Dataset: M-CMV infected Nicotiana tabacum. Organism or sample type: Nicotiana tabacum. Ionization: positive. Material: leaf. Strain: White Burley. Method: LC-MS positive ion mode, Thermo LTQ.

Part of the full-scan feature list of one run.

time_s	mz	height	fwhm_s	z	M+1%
240	170.2	1.7e4	15	-	-
240	527.4	1.6e4	6	-	-
241	264.2	5.9e4	2	-	-
241	223.1	3.2e4	4	-	-
241	221.4	3.0e4	3	-	-
241	844.7	2.3e4	4	-	-
241	189.4	2.0e4	4	-	-
241	265.3	1.9e4	2	-	-
241	290.1	1.3e4	4	-	-
241	805.5	3.8e4	2	-	-
241	840.5	3.0e4	2	1	62
241	839.8	2.5e4	3	-	-
241	226.3	1.7e4	4	-	-
241	838.3	1.5e4	3	-	-
241	454.4	1.5e4	14	-	-
242	225.2	4.0e4	2	-	-
242	449.4	2.1e4	4	-	-
242	366.3	1.4e4	2	-	-
242	224.2	4.5e4	3	-	-
242	346.1	3.9e4	2	-	-
242	313.3	2.0e4	2	-	-
242	924.6	1.6e4	6	1	47
242	738.6	1.5e4	7	-	-
243	169.1	4.6e4	18	-	-
243	308.3	3.4e4	2	-	-
243	230.2	1.8e4	3	-	-
243	129.1	1.7e4	60	-	-
243	334.3	1.6e4	4	-	-
243	251.2	6.2e4	2	1	20
243	413.4	2.3e4	8	-	-
243	229.2	2.2e4	6	-	-
243	418.5	1.4e4	4	-	-
243	760.0	1.4e4	2	-	-
244	459.2	5.7e4	2	1	31
244	805.6	4.8e4	3	1	76
244	481.4	3.4e4	2	1	43
244	877.2	2.4e4	3	1	54
244	627.6	2.2e4	2	-	-
244	861.3	1.5e4	4	-	-
244	782.7	1.4e4	3	1	71
244	347.2	1.4e4	3	-	-
244	503.5	1.3e4	7	-	-
244	805.3	7.4e4	3	1	49
244	700.3	5.9e4	2	1	43
244	838.6	2.3e4	5	-	-
244	482.7	2.2e4	3	-	-
244	876.6	2.0e4	5	-	-
244	867.6	1.9e4	4	1	80
244	877.5	1.8e4	5	1	70
244	879.5	1.8e4	2	1	66
244	436.3	1.6e4	5	-	-
244	466.3	1.6e4	3	-	-
244	861.6	1.5e4	6	-	-
244	559.6	1.3e4	4	-	-
244	881.4	1.3e4	4	-	-
244	431.3	1.3e4	3	-	-
244	867.3	2.0e4	4	-	-
244	333.3	1.3e4	4	-	-
244	605.4	1.3e4	4	-	-
245	790.6	5.1e4	3	1	55
245	404.4	3.4e4	3	1	37
245	294.3	1.8e4	3	-	-
245	283.3	3.2e4	4	-	-
245	470.3	1.4e4	10	-	-
245	827.6	1.4e4	4	-	-
245	958.6	1.3e4	5	-	-
246	308.2	3.7e4	2	-	-
246	392.2	2.6e4	3	-	-
246	788.7	1.8e4	5	1	66
246	714.6	1.6e4	5	-	-
246	365.4	1.5e4	3	-	-
246	536.3	2.7e4	8	1	56
246	235.2	2.4e4	4	-	-
246	496.0	1.9e4	5	-	-
246	420.4	1.4e4	2	-	-
246	610.4	1.3e4	16	-	-
247	839.5	3.1e4	4	1	62
247	242.1	2.8e4	4	-	-
247	865.5	1.8e4	4	-	-
247	687.6	1.4e4	7	-	-
247	249.2	6.8e4	2	1	12
247	968.6	5.5e4	3	1	47
247	841.2	3.8e4	1	-	-
247	227.1	3.1e4	2	-	-
247	830.5	3.0e4	3	1	39
247	842.8	2.7e4	3	-	-
247	859.6	2.6e4	3	1	86
247	874.3	2.1e4	2	1	89
247	464.2	2.1e4	3	-	-
247	829.6	2.0e4	4	-	-
247	268.2	1.9e4	2	-	-
247	267.2	1.6e4	3	-	-
247	545.6	1.3e4	3	-	-
248	469.4	3.8e4	2	-	-
248	276.1	2.5e4	4	-	-
248	836.8	2.3e4	9	-	-
248	685.6	1.6e4	6	-	-
248	734.4	1.3e4	11	1	52
248	292.3	2.2e4	3	-	-
248	492.4	1.9e4	5	-	-
248	628.4	1.9e4	3	-	-
248	512.2	1.5e4	2	-	-
248	528.4	1.5e4	4	-	-
248	509.6	1.4e4	6	-	-
248	298.3	1.3e4	1	-	-
248	762.7	3.0e4	3	1	51
248	633.5	3.0e4	1	-	-
248	208.2	2.8e4	2	-	-
248	629.3	2.0e4	2	-	-
248	507.5	1.8e4	6	-	-
248	538.4	1.7e4	6	-	-
248	500.9	1.5e4	6	-	-
248	493.4	1.3e4	8	-	-
249	627.6	1.8e4	4	-	-
250	593.2	4.5e4	2	-	-
250	712.3	1.3e4	13	-	-
250	428.1	1.3e4	3	-	-
250	599.4	2.0e4	3	-	-
250	671.6	1.8e4	3	-	-
250	820.7	1.3e4	6	-	-
250	548.2	6.7e4	2	1	35
250	305.3	5.8e4	2	-	-
250	525.5	4.9e4	2	1	34
250	520.2	4.5e4	3	-	-
250	436.2	3.1e4	3	1	23
250	553.5	2.6e4	2	-	-
250	441.3	2.2e4	2	-	-
250	532.3	1.9e4	2	-	-
250	531.3	1.9e4	4	-	-
250	560.3	1.8e4	2	-	-
250	101.1	1.7e4	41	-	-
250	554.4	1.6e4	2	1	58
250	561.6	1.4e4	7	-	-
251	969.2	7.0e4	2	1	49
251	805.3	6.8e4	3	-	-
251	294.0	5.3e4	2	-	-
251	757.6	4.5e4	2	1	57
251	309.1	3.8e4	2	-	-
251	796.7	3.5e4	3	1	61
251	525.7	3.0e4	3	1	56
251	753.2	2.8e4	2	1	56
251	499.9	2.6e4	8	-	-
251	991.6	2.6e4	2	1	68
251	216.2	2.5e4	3	-	-
251	827.5	2.4e4	4	-	-
251	760.7	2.2e4	2	1	63
251	792.6	2.1e4	3	-	-
251	291.2	2.1e4	2	-	-
251	295.3	2.0e4	6	-	-
251	389.4	1.7e4	3	-	-
251	444.7	1.5e4	5	-	-
251	787.7	1.4e4	5	-	-
251	547.7	1.4e4	6	-	-
251	353.3	4.4e4	2	-	-
251	241.2	2.8e4	2	-	-
251	717.6	1.6e4	8	-	-
252	505.4	6.3e4	3	1	27
252	606.2	3.8e4	2	1	44
252	828.6	2.8e4	4	-	-
252	412.5	2.2e4	2	-	-
252	839.2	1.4e4	3	-	-
252	751.5	1.4e4	4	-	-
252	503.4	1.4e4	3	-	-
252	611.4	3.0e4	3	1	50
252	331.3	1.7e4	4	-	-
252	793.5	1.6e4	8	-	-
252	860.6	1.5e4	7	-	-
253	207.2	3.8e4	2	-	-
253	347.3	1.7e4	3	-	-
253	402.2	5.2e4	2	1	17
253	341.5	4.3e4	4	-	-
253	794.6	2.7e4	5	1	53
253	478.5	2.4e4	2	1	43
253	240.3	1.8e4	3	-	-
253	904.5	1.6e4	2	-	-
253	842.6	1.5e4	8	-	-
253	481.2	1.4e4	4	-	-
253	217.1	6.3e4	3	-	-
253	218.2	2.3e4	4	-	-
253	254.2	1.9e4	4	-	-
254	194.1	6.4e4	2	-	-
254	826.6	2.2e4	8	-	-
254	356.2	2.1e4	3	-	-
254	361.5	1.9e4	3	-	-
254	193.2	1.8e4	6	-	-
254	522.5	1.7e4	4	-	-
254	774.6	1.4e4	4	-	-
254	489.5	1.3e4	7	-	-
254	250.2	5.6e4	3	-	-
254	390.3	3.5e4	2	-	-
254	187.1	3.2e4	3	-	-
254	255.2	2.4e4	3	-	-
254	482.6	1.7e4	5	-	-
254	395.3	1.6e4	3	-	-
255	749.7	1.8e4	5	-	-
255	821.4	4.1e4	2	-	-
255	859.5	2.8e4	5	-	-
255	291.3	2.6e4	2	-	-
255	86.3	2.3e4	8	-	-
255	362.3	1.8e4	4	-	-
